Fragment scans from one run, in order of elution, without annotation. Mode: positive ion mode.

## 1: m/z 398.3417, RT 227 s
"m/e","rel. int."
"56.0365","6"
"70.0655","14"
"110.0714","10"
"273.8188","6"
"307.6785","6"
"324.9157","7"
"371.3610","7"
"398.3419","100"

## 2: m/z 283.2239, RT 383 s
"m/e","rel. int."
"57.0704","6"
"69.0701","11"
"89.0598","8"
"95.0855","5"
"96.8609","5"
"283.2246","100"

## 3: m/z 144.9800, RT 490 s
"m/e","rel. int."
"62.9295","17"
"80.9398","1"
"103.9556","11"
"121.9662","100"
"144.9822","5"

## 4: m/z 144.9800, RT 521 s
"m/e","rel. int."
"62.9295","19"
"103.9556","12"
"121.9662","100"
"122.9696","1"
"144.9822","6"

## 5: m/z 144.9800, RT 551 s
"m/e","rel. int."
"62.9295","17"
"103.9556","11"
"121.9662","100"
"122.9695","1"
"144.9822","5"

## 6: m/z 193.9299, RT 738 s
"m/e","rel. int."
"58.0656","29"
"84.9598","13"
"107.0492","4"
"111.9683","3"
"135.0441","100"
"141.9700","3"
"170.9140","15"
"170.9731","5"
"188.9245","48"
"193.9296","29"

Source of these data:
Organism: Homo sapiens
MS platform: Q Exactive
Study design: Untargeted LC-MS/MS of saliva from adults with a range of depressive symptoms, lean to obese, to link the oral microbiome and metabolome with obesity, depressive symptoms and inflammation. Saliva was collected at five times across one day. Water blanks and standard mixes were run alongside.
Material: saliva
Extract: 80% methanol
Time: waking
Project: SEED - Saliva Dataset
